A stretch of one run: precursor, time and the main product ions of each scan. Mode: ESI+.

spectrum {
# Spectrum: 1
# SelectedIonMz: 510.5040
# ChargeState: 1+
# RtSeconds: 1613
#Peak m/z	Int.
509.401	3.0
509.492	34.6
510.359	0.7
510.414	12.8
510.504	100.0
}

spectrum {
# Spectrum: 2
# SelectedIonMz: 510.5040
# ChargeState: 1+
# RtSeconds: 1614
#Peak m/z	Int.
299.333	20.8
439.411	23.4
453.348	32.3
454.471	29.5
491.506	52.2
492.526	100.0
493.573	51.6
}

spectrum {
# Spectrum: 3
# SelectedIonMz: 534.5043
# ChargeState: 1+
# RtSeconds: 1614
#Peak m/z	Int.
533.408	1.2
533.492	30.0
534.349	0.6
534.419	5.4
534.504	100.0
}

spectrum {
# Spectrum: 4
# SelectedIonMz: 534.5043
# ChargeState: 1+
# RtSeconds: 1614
#Peak m/z	Int.
393.481	21.2
435.401	33.3
436.463	27.2
478.497	27.0
491.578	21.2
516.592	100.0
}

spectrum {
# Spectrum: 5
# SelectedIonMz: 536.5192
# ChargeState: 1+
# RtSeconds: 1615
#Peak m/z	Int.
535.418	1.4
535.508	34.0
536.430	6.6
536.519	100.0
536.578	1.6
536.662	0.9
}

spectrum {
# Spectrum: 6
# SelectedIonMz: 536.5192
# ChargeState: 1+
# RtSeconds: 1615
#Peak m/z	Int.
281.172	61.1
503.284	52.2
517.789	42.7
518.519	99.2
519.257	100.0
}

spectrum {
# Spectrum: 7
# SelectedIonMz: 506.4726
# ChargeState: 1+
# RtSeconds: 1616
#Peak m/z	Int.
505.369	1.3
505.461	34.1
506.331	0.7
506.381	4.9
506.472	100.0
}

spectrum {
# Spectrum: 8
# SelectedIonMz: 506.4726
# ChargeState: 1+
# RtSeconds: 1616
#Peak m/z	Int.
109.145	35.2
229.238	38.1
253.317	46.6
283.354	70.3
284.305	49.2
297.341	54.6
340.332	43.4
379.370	39.3
381.253	85.1
394.480	49.9
408.464	68.7
420.338	39.0
421.495	62.5
422.483	38.3
435.509	62.5
463.547	88.2
478.537	38.8
487.576	100.0
489.542	82.6
}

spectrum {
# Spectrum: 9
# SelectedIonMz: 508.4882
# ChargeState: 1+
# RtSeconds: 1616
#Peak m/z	Int.
507.329	4.1
507.391	1.2
507.476	36.5
508.341	1.4
508.404	7.1
508.488	100.0
508.621	0.7
}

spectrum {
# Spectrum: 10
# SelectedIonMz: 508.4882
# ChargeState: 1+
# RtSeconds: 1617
#Peak m/z	Int.
209.137	36.4
271.145	26.5
299.339	22.6
409.408	48.3
410.431	44.1
423.413	22.6
438.392	49.8
449.319	35.9
489.505	70.1
490.515	100.0
491.443	54.5
}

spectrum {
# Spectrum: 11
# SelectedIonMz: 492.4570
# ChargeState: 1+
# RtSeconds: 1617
#Peak m/z	Int.
491.355	1.0
491.445	31.2
492.319	0.7
492.368	3.5
492.457	100.0
}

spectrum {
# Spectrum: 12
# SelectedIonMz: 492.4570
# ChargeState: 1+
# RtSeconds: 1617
#Peak m/z	Int.
149.136	12.3
177.014	18.2
280.229	11.9
283.253	20.3
287.355	14.9
311.359	10.6
351.417	10.8
367.311	12.6
379.396	16.3
380.368	10.7
393.441	14.2
394.424	11.7
421.497	23.1
434.448	16.8
435.456	14.5
450.465	17.5
463.491	12.0
464.503	11.4
473.470	33.1
474.537	100.0
475.454	25.8
477.471	16.0
}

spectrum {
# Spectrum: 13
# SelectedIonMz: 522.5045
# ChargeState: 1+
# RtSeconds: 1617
#Peak m/z	Int.
521.401	1.8
521.492	32.7
522.414	5.7
522.504	100.0
522.589	3.4
522.655	0.6
}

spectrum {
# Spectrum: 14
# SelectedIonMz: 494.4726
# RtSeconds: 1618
#Peak m/z	Int.
493.370	1.3
493.460	39.1
494.382	6.3
494.472	100.0
}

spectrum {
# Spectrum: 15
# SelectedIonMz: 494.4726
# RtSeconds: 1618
#Peak m/z	Int.
205.233	15.7
273.316	18.3
283.302	21.1
351.412	14.1
383.376	14.2
401.367	16.4
423.439	25.9
424.500	24.1
435.280	28.6
437.451	33.2
439.355	100.0
451.511	15.2
475.297	17.7
476.485	78.6
}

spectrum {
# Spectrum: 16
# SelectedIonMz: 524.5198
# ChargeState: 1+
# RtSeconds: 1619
#Peak m/z	Int.
523.418	2.9
523.508	38.6
523.598	1.5
524.370	0.6
524.429	11.9
524.519	100.0
}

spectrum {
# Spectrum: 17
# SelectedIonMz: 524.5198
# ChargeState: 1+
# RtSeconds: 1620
#Peak m/z	Int.
211.250	35.0
439.452	38.3
467.565	43.4
505.549	94.6
506.538	100.0
507.404	59.1
}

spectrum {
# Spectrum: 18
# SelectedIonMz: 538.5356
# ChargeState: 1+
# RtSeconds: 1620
#Peak m/z	Int.
537.439	2.9
537.524	45.7
538.385	0.9
538.449	13.1
538.535	100.0
}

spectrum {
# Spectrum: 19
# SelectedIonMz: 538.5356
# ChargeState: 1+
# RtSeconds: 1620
#Peak m/z	Int.
281.314	49.5
505.251	23.9
519.476	36.9
520.597	100.0
521.486	32.4
}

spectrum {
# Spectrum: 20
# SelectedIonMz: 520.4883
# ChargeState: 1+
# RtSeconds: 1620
#Peak m/z	Int.
519.383	1.0
519.477	31.9
520.398	4.6
520.488	100.0
520.625	0.9
}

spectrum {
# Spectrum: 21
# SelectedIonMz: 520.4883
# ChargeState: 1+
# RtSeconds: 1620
#Peak m/z	Int.
264.325	17.3
295.324	12.4
395.477	15.7
421.474	6.6
422.386	7.0
423.479	7.1
463.409	9.1
464.373	8.3
477.286	7.6
501.510	26.8
502.681	100.0
503.462	27.1
}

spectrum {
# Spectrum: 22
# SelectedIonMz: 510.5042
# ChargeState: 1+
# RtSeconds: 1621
#Peak m/z	Int.
509.399	2.9
509.492	39.2
510.417	12.4
510.503	100.0
}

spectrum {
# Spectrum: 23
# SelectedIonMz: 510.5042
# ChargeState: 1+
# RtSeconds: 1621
#Peak m/z	Int.
411.323	35.5
412.430	28.9
453.458	25.1
491.497	72.0
492.434	100.0
493.504	87.1
}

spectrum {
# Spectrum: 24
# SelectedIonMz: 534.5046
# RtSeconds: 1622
#Peak m/z	Int.
533.408	0.9
533.493	30.6
534.350	0.8
534.420	4.8
534.504	100.0
}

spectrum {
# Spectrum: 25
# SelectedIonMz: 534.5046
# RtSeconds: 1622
#Peak m/z	Int.
438.376	23.9
515.450	22.3
516.501	100.0
}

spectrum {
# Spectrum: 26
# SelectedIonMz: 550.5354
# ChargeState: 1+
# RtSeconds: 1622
#Peak m/z	Int.
549.436	2.0
549.524	37.6
550.447	7.8
550.536	100.0
550.630	48.8
550.694	1.5
}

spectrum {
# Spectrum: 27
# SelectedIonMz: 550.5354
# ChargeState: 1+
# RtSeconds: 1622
#Peak m/z	Int.
532.503	100.0
}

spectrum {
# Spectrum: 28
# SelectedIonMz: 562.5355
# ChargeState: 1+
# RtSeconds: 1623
#Peak m/z	Int.
561.441	0.8
561.524	36.1
562.369	0.6
562.448	6.0
562.535	100.0
}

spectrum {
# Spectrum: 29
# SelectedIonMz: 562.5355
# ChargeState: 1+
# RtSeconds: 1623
#Peak m/z	Int.
450.449	25.6
464.497	28.4
544.502	100.0
545.579	27.4
}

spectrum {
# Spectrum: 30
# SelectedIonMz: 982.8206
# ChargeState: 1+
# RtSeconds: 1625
#Peak m/z	Int.
504.442	7.0
522.404	5.2
589.540	1.5
638.771	1.9
700.660	6.2
718.651	15.7
732.815	1.6
799.903	4.5
870.896	2.7
884.968	2.2
906.889	1.7
912.988	1.8
922.795	7.5
923.910	2.2
925.004	3.2
935.952	2.9
937.118	3.1
938.339	2.7
939.006	1.8
940.214	3.9
941.086	1.6
949.963	2.3
950.999	2.5
954.918	1.6
963.866	12.9
964.942	25.4
966.084	3.4
982.829	100.0
}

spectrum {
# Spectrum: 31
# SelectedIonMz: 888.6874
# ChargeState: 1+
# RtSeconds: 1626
#Peak m/z	Int.
183.981	70.9
271.179	8.3
475.530	7.2
571.333	53.9
624.405	7.6
632.665	14.5
633.626	8.7
660.746	7.4
721.640	10.1
744.488	10.2
747.675	11.9
758.725	8.3
774.907	7.4
786.128	10.9
789.908	8.7
817.743	14.0
827.876	8.9
828.903	20.4
841.645	9.1
842.920	15.4
844.805	7.7
846.811	7.2
853.676	7.8
855.724	8.9
856.817	12.0
869.850	38.4
870.876	100.0
871.744	18.0
}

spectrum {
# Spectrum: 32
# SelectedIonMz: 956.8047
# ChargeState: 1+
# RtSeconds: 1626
#Peak m/z	Int.
478.457	13.0
480.386	6.1
495.483	8.5
496.407	12.8
524.470	15.0
690.603	9.8
700.679	14.0
718.649	69.0
719.935	7.6
773.872	12.6
826.810	11.9
844.898	7.1
854.004	7.4
858.775	7.9
866.162	6.6
874.861	15.6
887.002	8.8
894.935	6.3
896.098	15.5
896.964	16.2
900.958	6.1
910.141	16.9
910.956	21.0
920.981	10.2
926.109	7.2
937.977	50.3
938.848	100.0
939.723	9.7
}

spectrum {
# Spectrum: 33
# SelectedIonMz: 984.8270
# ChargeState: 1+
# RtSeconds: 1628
#Peak m/z	Int.
184.074	100.0
185.077	17.6
186.078	4.3
}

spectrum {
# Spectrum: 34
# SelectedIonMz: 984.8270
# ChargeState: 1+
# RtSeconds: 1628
#Peak m/z	Int.
410.361	0.8
505.438	1.1
700.709	1.1
718.859	0.9
719.726	1.5
720.682	1.6
730.690	0.8
732.450	1.3
733.628	0.8
787.495	0.7
900.056	0.7
914.933	0.8
923.938	1.9
924.887	2.2
928.969	0.8
938.013	2.0
938.816	5.5
939.838	1.4
940.951	1.9
950.029	0.7
952.493	1.2
953.741	1.3
955.091	1.2
955.997	0.8
965.840	8.3
966.816	10.1
967.551	1.1
984.816	100.0
}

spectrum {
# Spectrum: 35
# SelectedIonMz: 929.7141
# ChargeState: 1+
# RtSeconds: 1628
#Peak m/z	Int.
97.101	4.2
109.093	3.1
119.870	3.4
143.007	3.1
165.976	3.6
182.793	3.3
184.074	100.0
185.076	8.3
196.048	3.0
250.075	3.1
301.230	3.8
484.254	3.3
535.914	3.1
566.261	3.9
769.416	3.5
869.054	3.5
869.245	3.7
871.001	3.5
}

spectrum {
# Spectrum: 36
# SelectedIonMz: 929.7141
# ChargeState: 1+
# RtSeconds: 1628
#Peak m/z	Int.
339.237	4.4
645.608	4.7
657.598	5.9
785.890	4.5
813.901	4.7
816.070	4.2
817.878	5.5
827.965	5.1
831.799	11.0
833.843	5.6
844.065	4.0
845.960	10.4
855.594	5.5
859.652	5.0
869.169	4.5
869.846	17.7
871.856	4.2
883.883	14.2
885.862	10.6
888.060	6.5
893.254	6.3
894.072	4.3
897.965	4.1
900.006	5.3
901.316	3.9
910.843	23.5
911.874	100.0
912.751	5.3
}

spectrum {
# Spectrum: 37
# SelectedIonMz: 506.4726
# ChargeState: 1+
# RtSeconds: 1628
#Peak m/z	Int.
505.368	1.2
505.461	32.5
506.330	0.6
506.375	3.8
506.472	100.0
}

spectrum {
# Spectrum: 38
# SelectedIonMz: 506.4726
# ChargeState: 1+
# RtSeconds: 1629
#Peak m/z	Int.
253.053	18.5
254.153	10.3
339.387	10.9
407.482	17.3
408.499	15.4
422.470	21.8
447.928	10.2
449.342	19.2
450.480	15.9
463.453	17.3
487.499	38.7
488.532	100.0
489.453	13.3
491.055	22.6
497.440	10.5
}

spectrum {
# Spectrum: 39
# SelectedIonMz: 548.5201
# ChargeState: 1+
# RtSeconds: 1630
#Peak m/z	Int.
547.421	1.1
547.508	32.9
548.431	5.0
548.520	100.0
548.577	1.9
548.642	0.8
548.669	0.7
}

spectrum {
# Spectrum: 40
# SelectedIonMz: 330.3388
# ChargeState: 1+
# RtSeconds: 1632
#Peak m/z	Int.
119.116	7.4
137.100	3.1
138.183	11.8
144.071	4.2
167.156	6.9
176.126	3.8
189.158	5.7
204.166	4.1
232.187	11.8
233.114	3.2
242.260	6.9
252.177	5.0
256.218	8.9
259.295	11.6
260.930	3.6
268.932	4.1
269.843	6.2
285.284	14.0
312.259	100.0
312.980	12.0
315.220	6.5
316.247	5.1
323.320	16.1
}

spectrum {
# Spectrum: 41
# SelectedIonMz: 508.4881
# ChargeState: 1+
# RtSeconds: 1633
#Peak m/z	Int.
367.406	33.2
371.317	23.1
381.340	15.9
395.416	24.1
398.404	18.7
409.287	41.7
423.504	20.3
434.468	18.1
437.475	21.0
438.495	21.8
451.484	28.7
489.515	47.4
490.433	100.0
491.438	38.7
}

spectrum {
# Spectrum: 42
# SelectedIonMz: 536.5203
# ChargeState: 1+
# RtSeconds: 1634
#Peak m/z	Int.
535.421	1.7
535.507	32.8
536.364	0.5
536.432	7.0
536.519	100.0
536.662	0.6
}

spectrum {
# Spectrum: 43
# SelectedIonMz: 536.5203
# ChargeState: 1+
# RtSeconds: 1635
#Peak m/z	Int.
281.186	21.6
437.508	21.0
465.569	20.3
503.251	30.6
517.576	36.1
518.562	96.8
519.427	100.0
}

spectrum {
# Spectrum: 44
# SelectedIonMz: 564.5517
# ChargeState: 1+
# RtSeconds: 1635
#Peak m/z	Int.
563.375	0.5
563.455	2.1
563.539	40.0
564.389	1.1
564.466	8.9
564.551	100.0
}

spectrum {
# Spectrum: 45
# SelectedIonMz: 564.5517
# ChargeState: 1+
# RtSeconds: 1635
#Peak m/z	Int.
546.562	100.0
547.386	58.5
}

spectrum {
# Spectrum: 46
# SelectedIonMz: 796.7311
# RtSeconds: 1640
#Peak m/z	Int.
494.540	3.5
495.493	15.9
496.473	39.4
497.461	29.6
521.494	25.0
522.466	74.7
523.464	96.6
524.492	73.7
525.523	61.7
549.523	25.6
550.554	81.2
551.512	100.0
552.580	6.2
553.634	7.3
577.596	4.9
578.592	19.5
579.554	28.0
737.371	7.6
777.731	11.4
778.781	28.0
779.711	21.0
}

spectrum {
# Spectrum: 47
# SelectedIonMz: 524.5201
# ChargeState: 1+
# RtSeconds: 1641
#Peak m/z	Int.
109.123	15.8
111.142	12.4
123.133	37.7
137.087	21.7
151.094	15.5
193.241	8.9
211.117	100.0
212.205	16.2
221.277	11.9
239.056	94.4
240.234	14.1
425.437	15.6
427.474	9.6
439.409	9.0
452.889	11.1
454.312	9.2
467.499	11.6
506.487	50.2
507.472	20.0
}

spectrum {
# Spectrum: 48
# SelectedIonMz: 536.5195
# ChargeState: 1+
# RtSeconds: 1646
#Peak m/z	Int.
535.422	1.7
535.508	34.8
536.362	0.6
536.432	7.5
536.520	100.0
536.639	0.9
}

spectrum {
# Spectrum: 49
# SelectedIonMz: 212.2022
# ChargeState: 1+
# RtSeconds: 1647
#Peak m/z	Int.
71.098	4.4
127.072	7.5
136.853	7.3
140.089	26.6
141.180	14.5
152.118	100.0
153.192	13.9
155.175	10.1
171.078	5.5
178.188	35.6
195.174	16.8
}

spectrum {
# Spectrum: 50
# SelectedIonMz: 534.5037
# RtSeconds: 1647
#Peak m/z	Int.
533.408	0.8
533.492	35.0
534.348	0.8
534.418	4.9
534.504	100.0
}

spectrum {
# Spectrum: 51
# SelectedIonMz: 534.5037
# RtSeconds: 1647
#Peak m/z	Int.
516.517	100.0
}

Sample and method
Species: Homo sapiens
MS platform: LTQ Orbitrap Velos
Sample: strain: HEK293T; time: 48 h; material: cells; treatment: viral protein NSP5 C145A mutant plasmid
Title: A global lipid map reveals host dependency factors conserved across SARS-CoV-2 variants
